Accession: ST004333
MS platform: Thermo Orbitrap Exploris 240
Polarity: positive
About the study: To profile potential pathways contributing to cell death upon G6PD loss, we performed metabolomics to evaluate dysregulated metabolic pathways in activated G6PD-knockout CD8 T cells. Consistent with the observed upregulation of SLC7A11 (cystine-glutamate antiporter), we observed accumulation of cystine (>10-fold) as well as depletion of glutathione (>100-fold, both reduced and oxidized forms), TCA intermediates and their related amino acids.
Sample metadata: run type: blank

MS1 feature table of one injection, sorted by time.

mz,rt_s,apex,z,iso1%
186.058,322,1.1e4,-,-
242.174,322,1.1e4,-,-
200.128,322,1.1e4,-,-
315.252,322,1.0e4,-,-
572.462,322,9.6e3,-,-
246.186,324,4.7e4,-,-
140.143,324,3.2e4,-,-
321.913,324,2.7e4,-,-
322.203,324,1.7e4,-,-
146.980,324,1.7e4,-,-
741.477,324,1.5e4,-,-
372.240,324,1.5e4,-,-
188.133,324,1.5e4,-,-
412.889,324,1.5e4,-,-
526.843,324,1.4e4,-,-
227.163,324,1.4e4,-,-
167.117,324,1.4e4,-,-
785.502,324,1.4e4,-,-
648.464,324,1.3e4,-,-
522.870,324,1.3e4,-,-
383.303,324,1.3e4,-,-
241.179,324,1.2e4,-,-
328.215,324,1.2e4,-,-
128.070,324,1.2e4,-,-
147.055,324,1.2e4,-,-
138.091,324,1.1e4,-,-
419.991,324,1.1e4,-,-
484.868,324,1.0e4,-,-
213.138,324,1.0e4,-,-
259.190,324,1.0e4,-,-
324.216,324,9.8e3,-,-
820.597,324,9.8e3,-,-
246.169,324,9.2e3,-,-
191.142,324,9.2e3,-,-
162.129,325,7.1e4,-,-
227.684,325,2.4e4,-,-
680.425,325,2.2e4,-,-
318.938,325,1.7e4,-,-
708.511,325,1.7e4,-,-
205.085,325,1.3e4,-,-
381.340,325,1.3e4,-,-
287.148,325,1.2e4,-,-
421.223,325,1.2e4,-,-
210.160,325,1.2e4,-,-
637.400,325,1.2e4,-,-
470.937,325,1.1e4,-,-
279.092,325,1.1e4,-,-
224.175,325,1.0e4,-,-
164.136,327,2.1e4,-,-
685.203,327,1.9e4,-,-
383.876,327,1.8e4,-,-
431.384,327,1.7e4,-,-
179.091,327,1.6e4,-,-
444.894,327,1.4e4,-,-
855.585,327,1.3e4,-,-
250.191,327,1.3e4,-,-
172.205,327,1.2e4,-,-
594.400,327,1.2e4,-,-
147.091,327,1.1e4,-,-
319.284,327,1.1e4,-,-
398.912,327,1.0e4,-,-
200.164,327,1.0e4,-,-
502.878,327,9.5e3,-,-
300.928,328,3.1e4,-,-
202.190,328,2.6e4,-,-
247.226,328,1.7e4,-,-
202.165,328,1.5e4,-,-
686.200,328,1.5e4,-,-
264.188,328,1.5e4,-,-
430.243,328,1.3e4,-,-
140.959,328,1.2e4,-,-
261.225,328,1.0e4,-,-
499.893,328,1.0e4,-,-
202.187,330,7.4e4,-,-
273.188,330,1.5e4,-,-
409.372,330,1.3e4,-,-
182.165,330,1.1e4,-,-
360.866,335,1.1e4,-,-
681.428,335,8.7e3,-,-
577.871,335,7.7e3,-,-
195.116,338,1.5e4,-,-
241.216,338,8.4e3,-,-
189.070,340,8.2e3,-,-
724.451,340,7.3e3,-,-
372.330,343,9.5e3,-,-
214.252,343,8.3e3,-,-
176.164,345,5.1e4,-,-
663.452,345,9.2e3,-,-
526.482,345,7.6e3,-,-
120.102,347,8.7e3,-,-
371.326,348,4.3e4,-,-
239.001,348,9.7e3,-,-
381.297,348,7.4e3,-,-
282.172,348,7.1e3,-,-
134.032,350,1.1e4,-,-
453.325,350,7.3e3,-,-
242.175,352,7.4e3,-,-
148.112,353,7.8e3,-,-
296.918,353,7.7e3,-,-
147.055,353,7.5e3,-,-
758.222,353,7.1e3,-,-
460.276,355,7.8e3,-,-
195.117,357,1.6e4,-,-
194.117,357,1.1e4,-,-
301.141,357,8.6e3,-,-
221.153,357,8.0e3,-,-
342.300,357,7.9e3,-,-
377.197,357,7.0e3,-,-
127.086,359,4.6e4,-,-
288.939,362,1.1e4,-,-
171.144,365,1.6e4,-,-
245.099,365,1.4e4,-,-
274.910,365,7.9e3,-,-
202.072,365,7.9e3,-,-
258.242,367,9.6e3,-,-
313.983,367,8.5e3,-,-
147.091,367,8.4e3,-,-
144.102,367,8.2e3,-,-
174.149,367,8.0e3,-,-
154.122,369,1.6e4,-,-
144.138,369,1.0e4,-,-
255.232,369,8.4e3,-,-
171.153,370,1.5e4,-,-
172.146,370,1.1e4,-,-
724.452,370,8.5e3,-,-
608.385,372,1.2e4,-,-
175.123,374,9.2e3,-,-
150.112,374,8.9e3,-,-
485.357,374,7.3e3,-,-
144.065,375,1.1e4,-,-
260.906,375,8.8e3,-,-
167.154,375,7.7e3,-,-
664.430,377,8.2e3,-,-
652.412,377,8.1e3,-,-
391.342,379,1.1e4,-,-
428.874,379,8.3e3,-,-
350.326,381,1.6e4,-,-
394.329,381,8.3e3,-,-
349.183,381,7.3e3,-,-
125.107,382,8.2e4,-,-
785.504,382,8.3e3,-,-
286.237,382,8.1e3,-,-
356.352,384,1.5e4,-,-
420.952,386,1.4e4,-,-
399.250,386,1.0e4,-,-
442.416,386,8.4e3,-,-
315.253,387,7.4e3,-,-
299.258,389,1.3e4,-,-
762.559,389,9.1e3,-,-
240.144,389,8.7e3,-,-
192.167,389,8.0e3,-,-
358.368,389,8.0e3,-,-
261.109,389,7.9e3,-,-
523.302,389,7.6e3,-,-
768.538,391,9.9e3,-,-
190.143,391,7.6e3,-,-
271.319,392,6.2e4,-,-
518.900,392,1.6e4,-,-
616.489,392,1.1e4,-,-
484.384,392,1.1e4,-,-
271.226,392,1.0e4,-,-
282.204,392,8.7e3,-,-
758.222,392,8.5e3,-,-
604.442,392,8.1e3,-,-
375.341,394,1.9e4,-,-
445.383,394,1.3e4,-,-
285.094,394,9.7e3,-,-
330.336,394,9.4e3,-,-
426.883,396,1.3e4,-,-
572.464,396,1.2e4,-,-
186.912,396,8.7e3,-,-
200.164,396,8.4e3,-,-
430.400,397,1.6e4,-,-
377.326,397,1.6e4,-,-
358.222,397,1.3e4,-,-
424.924,397,1.1e4,-,-
248.211,397,9.9e3,-,-
660.516,397,9.8e3,-,-
240.232,397,9.0e3,-,-
681.429,397,8.3e3,-,-
476.857,397,8.1e3,-,-
159.149,397,7.7e3,-,-
310.235,399,4.1e4,-,-
402.369,399,2.9e4,-,-
441.330,399,1.6e4,-,-
440.358,399,1.6e4,-,-
380.868,399,1.1e4,-,-
528.438,399,1.0e4,-,-
374.337,401,9.3e4,-,-
337.198,401,2.0e4,-,-
586.453,401,1.3e4,-,-
454.374,401,1.2e4,-,-
442.934,401,1.1e4,-,-
630.479,401,1.1e4,-,-
382.280,401,1.1e4,-,-
181.122,401,9.1e3,-,-
208.169,401,9.1e3,-,-
148.112,401,8.2e3,-,-
444.379,402,5.2e4,-,-
227.164,402,2.0e4,-,-
384.295,402,1.8e4,-,-
674.505,402,1.7e4,-,-
363.310,402,1.5e4,-,-
218.154,402,1.4e4,-,-
448.337,402,1.3e4,-,-
330.264,402,1.2e4,-,-
165.112,402,1.2e4,-,-
213.138,402,9.2e3,-,-
513.945,402,9.2e3,-,-
226.904,402,9.1e3,-,-
485.357,402,9.0e3,-,-
313.366,402,9.0e3,-,-
342.975,404,2.0e4,-,-
498.400,404,1.9e4,-,-
395.356,404,1.5e4,-,-
284.170,404,1.4e4,-,-
364.957,404,1.3e4,-,-
542.427,404,1.3e4,-,-
528.411,404,1.2e4,-,-
724.511,404,1.2e4,-,-
267.172,404,1.0e4,-,-
452.359,404,1.0e4,-,-
346.306,406,3.6e4,-,-
689.524,406,2.3e4,-,-
328.196,406,1.9e4,-,-
346.946,406,1.8e4,-,-
717.555,406,1.7e4,-,-
898.610,406,1.7e4,1,55
791.592,406,1.7e4,-,-
804.604,406,1.5e4,-,-
297.241,406,1.4e4,-,-
470.350,406,1.3e4,-,-
524.361,406,1.3e4,-,-
546.376,406,1.1e4,-,-
848.631,406,1.1e4,-,-
761.582,406,1.0e4,-,-
382.368,406,1.0e4,-,-
878.642,406,1.0e4,-,-
175.123,406,8.6e3,-,-
766.532,407,8.0e4,-,-
288.289,407,3.8e4,-,-
196.154,407,3.6e4,-,-
854.584,407,3.2e4,1,48
721.507,407,2.8e4,-,-
747.566,407,2.2e4,-,-
733.551,407,1.8e4,-,-
130.162,407,1.7e4,-,-
636.459,407,1.4e4,-,-
496.384,407,1.3e4,-,-
463.343,407,1.1e4,-,-
279.093,407,1.0e4,-,-
942.637,407,9.5e3,-,-
260.906,407,9.4e3,-,-
274.201,407,9.0e3,-,-
438.342,407,8.6e3,-,-
238.180,409,3.4e4,-,-
157.083,409,3.2e4,-,-
776.573,409,2.5e4,1,43
502.349,409,2.1e4,2,48
194.154,409,2.1e4,-,-
416.249,409,1.9e4,-,-
482.369,409,1.7e4,-,-
834.616,409,1.7e4,-,-
820.600,409,1.5e4,-,-
286.249,409,1.0e4,-,-
160.133,409,8.5e3,-,-
458.322,411,2.2e4,2,46
295.030,411,1.3e4,-,-
315.253,411,1.0e4,-,-
286.237,411,1.0e4,-,-
338.019,411,1.0e4,-,-
251.175,411,9.5e3,-,-
199.123,411,7.9e3,-,-
480.335,412,2.1e4,2,49
213.148,412,1.6e4,-,-
295.249,412,1.4e4,-,-
572.437,412,1.2e4,-,-
360.986,412,1.1e4,-,-
386.200,412,1.0e4,-,-
269.211,412,9.8e3,-,-
173.153,412,8.6e3,-,-
332.316,414,2.4e4,-,-
372.223,414,1.9e4,-,-
460.276,414,1.9e4,-,-
548.328,414,1.6e4,-,-
199.133,414,1.5e4,-,-
173.071,414,9.7e3,-,-
429.012,416,1.8e4,-,-
504.302,416,1.6e4,-,-
302.269,416,1.4e4,-,-
592.355,416,1.2e4,-,-
273.167,416,1.2e4,-,-
191.081,416,8.6e3,-,-
251.032,418,5.7e4,-,-
297.217,418,2.1e4,-,-
258.206,418,2.0e4,-,-
432.983,418,1.2e4,-,-
510.961,418,1.1e4,-,-
258.279,419,3.6e4,-,-
262.165,419,1.7e4,-,-
427.389,421,1.1e5,-,-
457.411,421,9.7e4,-,-
230.175,421,7.0e4,-,-
212.164,421,7.0e4,-,-
421.340,421,6.0e4,-,-
358.234,421,5.3e4,-,-
300.181,421,5.1e4,-,-
273.014,421,2.3e4,-,-
358.207,421,1.9e4,-,-
198.112,421,1.8e4,-,-
183.101,421,1.7e4,-,-
378.194,421,1.7e4,-,-
200.128,421,1.5e4,-,-
171.101,421,1.5e4,-,-
167.154,421,1.0e4,-,-
214.253,422,1.1e5,-,-
285.290,422,1.1e5,-,-
304.300,422,9.6e4,-,-
296.170,422,8.1e4,-,-
550.629,422,7.5e4,1,32
373.317,422,6.9e4,-,-
387.259,422,5.5e4,-,-
288.228,422,4.9e4,-,-
298.347,422,3.9e4,-,-
162.066,422,3.0e4,-,-
402.233,422,2.5e4,-,-
198.148,422,2.3e4,-,-
522.597,422,2.1e4,-,-
548.407,422,2.0e4,-,-
194.117,422,1.8e4,-,-
526.395,422,1.8e4,-,-
540.411,422,1.6e4,-,-
592.433,422,1.4e4,-,-
228.159,422,1.4e4,-,-
180.102,422,1.2e4,-,-
216.159,422,1.2e4,-,-
430.264,422,1.1e4,-,-
129.052,422,9.5e3,-,-
250.191,424,8.9e4,-,-
284.207,424,8.9e4,-,-
177.112,424,8.9e4,-,-
580.297,424,6.5e4,1,34
316.212,424,6.2e4,-,-
187.225,424,6.0e4,-,-
228.268,424,4.6e4,-,-
254.222,424,4.0e4,-,-
294.227,424,3.5e4,-,-
286.310,424,3.3e4,-,-
227.175,424,3.2e4,-,-
326.198,424,3.0e4,-,-
328.233,424,2.9e4,-,-
211.180,424,2.6e4,-,-
226.904,424,2.6e4,-,-
285.228,424,2.6e4,-,-
272.222,424,2.3e4,-,-
371.228,424,1.8e4,-,-
272.185,424,1.7e4,-,-
233.078,424,1.7e4,-,-
341.228,424,1.7e4,-,-
277.105,424,1.5e4,-,-
227.685,424,1.5e4,-,-
168.065,424,1.2e4,-,-
696.438,425,8.3e4,1,28
297.202,425,7.9e4,-,-
253.176,425,7.9e4,-,-
401.262,425,6.0e4,2,31
423.275,425,5.3e4,2,32
740.464,425,5.0e4,1,34
445.288,425,4.8e4,2,42
379.249,425,4.3e4,2,42
195.117,425,3.8e4,-,-
784.490,425,3.3e4,-,-
349.183,425,3.3e4,-,-
300.216,425,2.6e4,-,-
195.127,425,2.5e4,-,-
219.122,425,2.4e4,-,-
357.236,425,2.4e4,-,-
195.130,425,2.4e4,-,-
828.516,425,2.3e4,-,-
254.159,425,1.7e4,-,-
186.912,425,1.5e4,-,-
239.156,425,1.5e4,-,-
338.254,425,1.4e4,-,-
250.201,425,1.3e4,-,-
209.149,425,1.2e4,-,-
277.191,425,1.1e4,-,-
241.203,427,1.1e5,2,28
142.159,427,9.3e4,-,-
182.190,427,9.1e4,-,-
253.227,427,6.8e4,-,-
467.301,427,4.6e4,2,41
124.087,427,4.3e4,-,-
160.169,427,3.8e4,-,-
203.183,427,3.6e4,-,-
489.314,427,3.2e4,-,-
511.327,427,3.2e4,2,48
175.096,427,2.2e4,-,-
190.143,427,1.9e4,-,-
533.341,427,1.8e4,-,-
357.275,427,1.7e4,-,-
